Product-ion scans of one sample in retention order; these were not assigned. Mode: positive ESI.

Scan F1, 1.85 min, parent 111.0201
strong (>30%): 79.0190 87.0051 88.0189 91.0241 97.0095 97.0337 99.9462 100.0118 100.0278
medium (5-30%): 95.9519

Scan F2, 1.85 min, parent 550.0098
strong (>30%): 115.9576 181.0651 227.9237 321.9254 367.1613 404.1265 442.9775 523.9666 526.9997 527.5259 538.5071
medium (5-30%): 517.0062 529.9651 536.9980

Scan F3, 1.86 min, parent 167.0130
strong (>30%): 84.9608 97.9881 120.0488 121.0803 125.9857 135.9953 144.0017 148.9431 149.9504 156.0776 162.0050

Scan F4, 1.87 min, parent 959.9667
strong (>30%): 442.4749 507.9818 645.2814 693.2534 694.9521 856.2708 958.0036 959.9676
medium (5-30%): 369.9120 400.0758 507.6724 602.9276 803.9885 900.4512

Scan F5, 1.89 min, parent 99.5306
strong (>30%): 79.0154 87.0005 88.0058 88.0222 91.0279 97.0114 97.0290 98.0077
medium (5-30%): 97.9900

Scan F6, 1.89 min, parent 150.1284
strong (>30%): 150.1270
medium (5-30%): 132.0002 135.1032
weak (<5%): 84.9576 108.9629 110.0083 118.0056 122.1007 127.9957 131.0670 139.0409 141.0427 147.0449 148.0385

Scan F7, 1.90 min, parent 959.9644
strong (>30%): 320.9119 370.4403 390.9568 413.1580 452.9431 454.2656 467.8975 627.7682 770.0116 794.6987 823.0150 896.4661 922.0421 959.9711

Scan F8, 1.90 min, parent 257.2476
strong (>30%): 89.0620 115.0794 160.9736 183.0899 185.1558 187.0454 188.9692 192.0320 197.0785 237.1275 238.2290 241.1468 250.9266 257.2450

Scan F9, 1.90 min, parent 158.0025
strong (>30%): 97.0663 115.0517 119.0022 121.0277 123.0393 128.9521 137.0277 137.0510 139.0761 141.0894 142.0040 148.0409 155.0461 156.0551

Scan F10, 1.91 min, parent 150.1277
strong (>30%): 150.1266
medium (5-30%): 96.9702 111.0461 128.0188 132.0054 139.0807
weak (<5%): 78.9959 84.9631 97.9900 110.0080 121.0079 121.0276 122.0413 140.0423

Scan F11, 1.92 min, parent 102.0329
strong (>30%): 79.0172 88.0220 91.0322
medium (5-30%): 80.0128 84.9603 97.0279

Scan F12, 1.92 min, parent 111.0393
strong (>30%): 79.0158 79.9968 87.0023 88.0226 93.9543 98.9597 99.0132 109.0211
medium (5-30%): 90.0016 90.9842 99.9501 100.9034 101.0334

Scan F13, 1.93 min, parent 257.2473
strong (>30%): 89.0619 109.1022 115.9628 117.0993 121.0999 121.9511 153.0293 163.0863 198.1388 201.1928 212.9593 239.1577 244.9818 257.2484

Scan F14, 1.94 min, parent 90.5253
strong (>30%): 79.0157 88.0224
medium (5-30%): 79.0472 80.9716 82.9989 88.0058

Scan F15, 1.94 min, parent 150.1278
strong (>30%): 150.1281
medium (5-30%): 97.9900 105.0404 110.0083 110.0271 113.9846 121.0269 128.0197 131.0328 131.9502 132.0013 135.1054 135.9929 138.0460

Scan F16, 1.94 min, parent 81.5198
strong (>30%): 79.0158

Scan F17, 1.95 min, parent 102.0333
strong (>30%): 79.0161 88.0226
medium (5-30%): 84.9615 90.0224 91.0280 92.0752 97.0251 97.0701 100.0306
weak (<5%): 89.1089 92.0065 97.1290

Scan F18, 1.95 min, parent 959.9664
strong (>30%): 348.9693 368.9860 414.9802 579.0665 940.9866 949.9761 957.9843 959.9594
medium (5-30%): 343.0315 498.9967 502.4436 656.4153 904.2407 922.0175

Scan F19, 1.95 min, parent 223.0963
strong (>30%): 223.0936
medium (5-30%): 97.1035 98.9676 141.0829 159.9705 160.9829 167.0341 177.1153 182.9767 191.1421 194.1142 197.1623 206.0717 219.1461

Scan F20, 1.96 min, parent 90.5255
strong (>30%): 79.0175 88.0231
medium (5-30%): 79.0746 79.9131 89.0000 89.0225

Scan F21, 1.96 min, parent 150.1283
strong (>30%): 150.1273
medium (5-30%): 84.9574 110.0109 126.9979 127.9866 128.0192 131.0852 131.9251 132.0064 133.0154 134.0987 135.1019 138.0523 146.9894

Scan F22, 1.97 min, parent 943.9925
strong (>30%): 943.9901
medium (5-30%): 175.0370 310.9859 350.9687 429.0685 458.7515 494.6805 507.4972 519.9785 644.9778 700.9509 800.5664 922.0358 924.0190

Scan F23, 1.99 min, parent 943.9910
strong (>30%): 943.9863
medium (5-30%): 236.9621 247.0014 288.9639 324.9748 423.9926 424.4722 444.4823 459.9972 568.4033 598.9319 613.2234 635.9225 692.9598

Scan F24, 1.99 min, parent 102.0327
strong (>30%): 79.0173 88.0226
medium (5-30%): 75.0109 84.9595 87.8752 91.0260 97.0291 100.0307
weak (<5%): 81.0953 87.9610 88.0562

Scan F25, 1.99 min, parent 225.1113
strong (>30%): 84.0849 86.8929 97.9900 125.0542 136.0394 142.9756 143.9541 161.9675 172.0092 182.9822 184.9841 186.0234 189.1280 223.0910

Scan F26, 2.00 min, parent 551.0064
strong (>30%): 115.9757 306.1407 324.2612 343.0907 405.1753 431.5085 431.8889 448.0264 496.4839 527.5054 527.9881 528.4873 529.9969 539.4947

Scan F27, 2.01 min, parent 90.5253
strong (>30%): 88.0228
medium (5-30%): 79.0164 88.0058
weak (<5%): 79.0774

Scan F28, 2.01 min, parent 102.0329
strong (>30%): 79.0162 88.0229
medium (5-30%): 79.0908 80.0164 80.9448 84.9604 91.0260 97.0292 100.0312
weak (<5%): 85.0696 88.1123 90.9634

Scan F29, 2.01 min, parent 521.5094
strong (>30%): 173.0522 224.0314 227.1221 265.1160 339.9792 341.2391 451.1239 451.9993 480.4843 498.4934 499.0061 499.4819 507.4828 519.0082

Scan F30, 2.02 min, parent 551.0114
strong (>30%): 115.9580 198.9578 310.9791 378.0210 473.8746 480.9932 495.5622 519.5071 526.5070 526.9864 528.0014 528.5033 528.9894 536.9932

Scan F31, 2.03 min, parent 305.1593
strong (>30%): 221.0507 305.1577
medium (5-30%): 195.0277 214.0994 241.1094 243.9893 245.1097 255.0417 256.1363 259.0814 261.1629 278.0604 279.0801 289.0621

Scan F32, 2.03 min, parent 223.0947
strong (>30%): 139.0761 141.9576 161.1252 170.1091 172.1110 177.0148 177.0519 181.0464 182.0654 195.1194 198.0409 200.0034 205.0938 223.0922

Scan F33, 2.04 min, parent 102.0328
strong (>30%): 79.0169 88.0218
medium (5-30%): 79.0508 79.1057 79.9488 82.9337 89.9960 91.0289 92.0256 95.9519 97.0255 98.0314 100.0337 102.0342

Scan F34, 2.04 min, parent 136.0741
strong (>30%): 107.0642 113.0602 119.0804 126.0488 127.0451 136.0736
medium (5-30%): 126.0220

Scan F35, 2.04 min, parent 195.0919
strong (>30%): 195.0897
medium (5-30%): 97.9960 113.9464 126.0600 128.9567 138.0641 139.0597 148.0216 154.9756 163.0755 167.0702 169.1371 176.0048 178.9584

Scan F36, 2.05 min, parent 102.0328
strong (>30%): 79.0165 88.0231
medium (5-30%): 79.0366 82.0227 88.0002 89.0206 91.0269 97.0284 100.0333
weak (<5%): 78.9959 84.9583 92.0905 92.9539 99.8725

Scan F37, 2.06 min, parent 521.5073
strong (>30%): 183.1518 216.0109 229.0335 267.0702 281.1375 281.2051 359.1361 458.4574 498.5047 499.0062 507.4960 508.0201 510.0083 518.9852

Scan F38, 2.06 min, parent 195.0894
strong (>30%): 195.0877
medium (5-30%): 85.0641 105.0739 107.9659 113.9393 136.0439 138.0645 140.1248 153.0514 166.9930 169.1887 178.0516 187.9992 192.9431

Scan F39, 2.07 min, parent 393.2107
strong (>30%): 149.0266 149.0450 193.0758 214.9213 289.0822 297.0167 298.9199 306.0640 325.1254 391.0747 393.2054
medium (5-30%): 211.1422 273.9998 334.9921

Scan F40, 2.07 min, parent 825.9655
strong (>30%): 825.9643
medium (5-30%): 188.0674 228.8980 277.9407 340.9007 360.8769 414.1941 451.9270 499.0013 596.7808 602.0626 614.1599 766.0073 823.0044

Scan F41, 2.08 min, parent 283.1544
strong (>30%): 127.1504 139.1112 153.1252 213.1974 221.1777 223.1121 225.1146 230.1371 236.1293 242.9176 243.0821 259.0522 267.1904 283.1553

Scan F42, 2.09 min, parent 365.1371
strong (>30%): 97.1034 102.0562 155.0695 185.0771 236.9619 241.0817 253.0842 277.0753 282.1302 303.1341 304.1450 306.1579 340.0632 363.1752

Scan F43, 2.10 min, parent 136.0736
strong (>30%): 120.0487 132.0028 136.0737
medium (5-30%): 91.0545

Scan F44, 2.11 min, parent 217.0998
strong (>30%): 99.0448 115.9628 127.1145 144.0804 155.1093 173.1333 174.9940 175.0844 195.0470 199.1710 200.1271 204.0370 207.0586 217.1017

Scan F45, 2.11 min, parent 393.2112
strong (>30%): 393.2098
medium (5-30%): 145.9032 157.0287 167.0778 179.0728 183.1006 260.1201 283.1508 310.1652 311.1684 325.0392 359.2492 389.1918 391.1246

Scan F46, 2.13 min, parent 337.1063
strong (>30%): 112.9883 133.0661 273.1706 306.2175 324.8997 337.1046
medium (5-30%): 179.0383 218.1017 223.1014 225.1051 254.1019 279.0270 290.2172 295.2361

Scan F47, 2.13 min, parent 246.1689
strong (>30%): 85.0293 132.0281 187.0973 189.1746 246.1705
medium (5-30%): 140.0778 150.0406 157.0887 159.0278 169.0284 177.0864 209.0136 217.1475 228.1281

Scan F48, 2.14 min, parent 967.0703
strong (>30%): 922.0037
medium (5-30%): 221.0774 238.9639 248.9132 442.0733 461.9802 474.1044 474.3948 490.5070 498.4018 657.9619 789.9748 922.9947 944.8316

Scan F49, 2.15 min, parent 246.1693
strong (>30%): 85.0366 246.1700
medium (5-30%): 120.0816 121.1000 132.0257 146.9992 149.0914 168.8215 169.1113 182.1192 188.0977 204.9251 206.9156 230.1857

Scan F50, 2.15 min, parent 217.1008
strong (>30%): 144.0801 165.0928 175.0372
medium (5-30%): 107.0478 129.9803 134.0643 135.0408 143.9292 154.1270 179.0011 180.0383 193.1424 200.1210 205.0904

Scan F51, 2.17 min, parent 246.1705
strong (>30%): 132.0296 187.0956 200.1357 227.1311 246.1678
medium (5-30%): 85.0277 85.0623 144.1011 159.0026 201.1582 211.0035 221.0595 236.8641 240.9244

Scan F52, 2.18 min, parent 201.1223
strong (>30%): 119.0913 140.1094 141.0901 157.0795 157.1385 158.1194 159.9652 160.9484 160.9863 170.0312 178.9664 183.0953 185.1179 195.0749

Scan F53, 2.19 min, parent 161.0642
strong (>30%): 82.0254 87.0432 98.0235 101.0054 101.9517 115.9607 117.9797 125.0572 125.9831 130.0234 142.9709 143.0732 143.1304 147.0498

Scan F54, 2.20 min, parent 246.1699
strong (>30%): 246.1680
medium (5-30%): 85.0293 97.0290 161.0747 164.9726 169.0439 187.1038 188.1140 200.1336 201.0518 202.1227 211.1394 219.0549 229.0728

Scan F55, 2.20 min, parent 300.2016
strong (>30%): 268.0662 283.1772 284.1787
medium (5-30%): 110.9728 135.1171 137.0557 161.0570 167.0702 171.1047 223.0584 240.0911 258.2523 259.0717 285.1739

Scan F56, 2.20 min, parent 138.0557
strong (>30%): 120.0453 121.0400
medium (5-30%): 107.0354 120.1142 120.9883 121.0459 123.0393

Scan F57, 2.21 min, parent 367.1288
strong (>30%): 321.1221
medium (5-30%): 86.1044 231.1710 244.1571 251.0801 262.0046 270.0644 286.0686 322.1280 347.1762 347.8440 365.1411 365.2608 367.1307

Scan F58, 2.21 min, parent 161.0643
strong (>30%): 161.0628
medium (5-30%): 97.9703 98.0038 113.9656 114.0998 117.9862 128.0205 139.0339 139.0515 142.0443 142.0847 143.0719 143.9602 158.0379

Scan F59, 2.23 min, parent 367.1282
strong (>30%): 165.0673 186.8333 195.0861 209.1373 233.0115 251.0781 268.0764 291.1367 309.1429 314.1106 321.1204 344.1312 351.1368 365.1384

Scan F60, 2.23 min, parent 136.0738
strong (>30%): 79.0173 90.0867 117.9819 118.9567 120.0467 123.9905 134.0597 136.0762

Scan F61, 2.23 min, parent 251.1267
strong (>30%): 95.0870 136.0046 136.9765 181.0492 188.1113 202.9952 204.0912 228.9451 229.0789 230.1404 233.0814 251.1263
medium (5-30%): 133.9238 202.0181

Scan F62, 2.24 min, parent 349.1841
strong (>30%): 349.1859
medium (5-30%): 154.0586 185.0800 185.1153 186.0869 187.0809 205.0333 246.0859 290.9873 303.0739 303.1393 305.1458 312.1349 315.2049

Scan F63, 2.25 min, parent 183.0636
strong (>30%): 95.0831 100.0497 113.9656 141.9584 142.9757 159.9700 162.0436 163.1093 165.1030 183.0621 183.0662
medium (5-30%): 123.0813 153.0565 161.0674

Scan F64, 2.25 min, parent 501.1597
strong (>30%): 501.1589
medium (5-30%): 181.0839 195.0861 226.1814 242.1049 261.1003 305.0763 337.1121 351.1591 372.1010 425.2600 461.8903 498.1574 499.4909

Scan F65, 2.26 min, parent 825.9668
strong (>30%): 196.0936 263.9023 337.9128 351.1517 431.6906 439.5328 441.5336 459.9462 521.0142 533.1265 538.1239 599.0588 634.6938 825.9583

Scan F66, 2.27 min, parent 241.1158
strong (>30%): 181.0833 241.1181
medium (5-30%): 86.0693 123.0482 151.0759 183.0645 187.0427 195.0360 201.0235 207.1475 217.0389 217.1415 225.0543 237.0571

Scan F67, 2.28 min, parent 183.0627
strong (>30%): 97.9701 105.0291 123.0790 140.9955 141.9564 183.0608
medium (5-30%): 116.9723 138.0593 155.0722 159.9603 161.0681 165.0953 166.0890 180.0409

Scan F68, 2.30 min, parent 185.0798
strong (>30%): 99.0469 102.0945 115.1200 115.9607 117.9811 118.9458 121.0638 143.9560 143.9960 149.0986 153.0551 154.0598 163.0051 185.0836

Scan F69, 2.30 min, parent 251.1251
strong (>30%): 206.0748 251.1269
medium (5-30%): 107.0519 109.0960 129.0607 159.0352 183.1115 189.0623 205.1387 208.1283 208.9733 211.0151 231.0652 233.0783

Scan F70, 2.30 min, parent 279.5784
strong (>30%): 145.0871 158.9926 170.9902 175.0740 185.0835 196.0518 223.0406 232.0645 246.0640 249.0858 260.0657 268.0698 269.0704 277.0767

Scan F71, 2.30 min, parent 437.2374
strong (>30%): 437.2336
medium (5-30%): 141.0546 169.0284 188.0839 215.0498 239.0469 244.0452 262.0787 265.1452 272.1386 343.0797 352.0584 354.0666 411.1189

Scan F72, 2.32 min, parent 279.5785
strong (>30%): 123.0769 180.0303 195.0638 204.0598 206.0548 211.0585 219.1080 223.0533 241.0326 257.0033 263.1075 268.0754 270.0611 277.0790

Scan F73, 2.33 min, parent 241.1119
strong (>30%): 108.0963 111.0818 171.0682 181.0518 181.0927 182.0601 191.0625 195.0805 217.0624 219.1993 220.1019 223.1250 225.1630 230.0589

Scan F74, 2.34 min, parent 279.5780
strong (>30%): 88.0375 110.9727 119.0868 185.0880 202.0490 223.0503 231.0347 234.1884 238.0569 239.1174 259.0613 259.1164 268.0695 268.1836

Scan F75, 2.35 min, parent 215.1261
strong (>30%): 198.1472 215.1245
medium (5-30%): 97.9909 133.9651 146.0907 155.1041 162.0459 180.1129 180.9606 191.0156 191.0596 195.0410 199.0671 199.1598

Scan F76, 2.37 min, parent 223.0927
strong (>30%): 223.0908
medium (5-30%): 98.9716 107.0909 142.9827 167.0495 170.0960 171.1618 179.1074 181.9311 188.1029 193.0399 207.0500 207.0872 210.1423

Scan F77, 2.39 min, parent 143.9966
strong (>30%): 84.9576 104.0071 117.9797 122.0216 125.9862
medium (5-30%): 102.9711 117.9559 121.9666 125.0942 127.0719
weak (<5%): 128.8663

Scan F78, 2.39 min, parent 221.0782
strong (>30%): 129.0855 136.0788 147.1173 165.0518 176.0338 177.0889 179.1421 184.0444 192.0927 193.0344 200.9671 201.0404 207.0730 221.0767

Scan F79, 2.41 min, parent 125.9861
strong (>30%): 84.9590 102.9691 109.0253 115.0453 124.0392 125.9821
medium (5-30%): 103.0640

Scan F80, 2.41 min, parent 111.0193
strong (>30%): 88.0040 88.0231 90.0111 91.0108 97.0055 99.0089 99.0251 100.0313 101.0115 102.0362 108.0363
medium (5-30%): 97.0212

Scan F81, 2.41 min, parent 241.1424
strong (>30%): 221.0595 241.1396
medium (5-30%): 93.0691 121.0978 123.0791 131.0489 143.1018 165.0876 182.0869 197.1268 210.0910 223.0911 225.0424 227.0951

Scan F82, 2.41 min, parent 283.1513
strong (>30%): 125.0965 133.0867 137.1326 151.0759 158.0354 167.1027 171.0005 181.0143 239.1300 248.1287 250.1738 251.0181 263.0870 283.1548

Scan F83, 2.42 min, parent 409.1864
strong (>30%): 409.1872
medium (5-30%): 87.0442 221.0684 223.0881 259.0653 268.0730 285.1706 322.2182 347.1688 353.0861 361.0548 371.0995 391.0985 398.0840

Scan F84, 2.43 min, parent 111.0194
strong (>30%): 79.0013 87.0080 88.0251 88.9991 89.9998 91.0275 97.0282 98.0078 99.0120 100.0126 100.0337 106.0329 109.0191
medium (5-30%): 98.1044

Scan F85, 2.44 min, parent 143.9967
strong (>30%): 84.9600 97.9940 102.9651 104.0068 111.9414 112.0046 117.9819 122.0157 125.1054 125.9915 126.9868 127.0787
medium (5-30%): 111.9856 117.0693

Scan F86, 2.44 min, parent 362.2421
strong (>30%): 133.0519 182.0547 186.9230 195.0916 243.1351 294.1429 298.9236 301.1436 318.1479 343.1277 362.2453
medium (5-30%): 229.9623 280.8884 343.0871

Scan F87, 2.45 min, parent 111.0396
strong (>30%): 78.9977 79.0172 82.9971 87.0023 88.0264 89.0225 91.0051 99.0141 100.0118 100.0317 102.0301 106.0370
medium (5-30%): 101.0054

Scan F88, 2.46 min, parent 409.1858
strong (>30%): 303.0772 390.8191 391.0670 409.1807
medium (5-30%): 184.0769 214.9855 236.0531 236.1234 278.1499 295.0479 339.2122 341.2380 358.2279 391.1273

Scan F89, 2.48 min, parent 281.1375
strong (>30%): 99.0528 127.0742 141.0931 162.0055 174.0406 185.1532 192.0017 223.0495 237.8852 250.0227 251.0749 261.1356 264.1221 281.1365

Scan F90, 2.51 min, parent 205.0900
strong (>30%): 205.0916
medium (5-30%): 97.0663 115.0325 123.0794 128.0385 133.0247 141.8689 159.0985 163.1093 169.1215 182.0681 183.0873 184.0823 187.0966

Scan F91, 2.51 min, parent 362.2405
strong (>30%): 362.2397
medium (5-30%): 137.0929 149.0208 151.0955 160.0030 163.0712 173.0758 177.0572 225.0991 230.0679 232.0797 267.1256 338.9195 343.1976

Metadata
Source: Homo sapiens
MS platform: maXis
Study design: Molecular traces left on hands and phones were sampled from volunteers, repeated 4 months after a first collection. The study asks how stable personal skin and lifestyle chemistry is on hands and phones over time.
This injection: material: phone surface swab; time: 4 months after first collection (Time2); extract: ethanol-water (1:1); method: maXis Impact, ESI positive
Dataset: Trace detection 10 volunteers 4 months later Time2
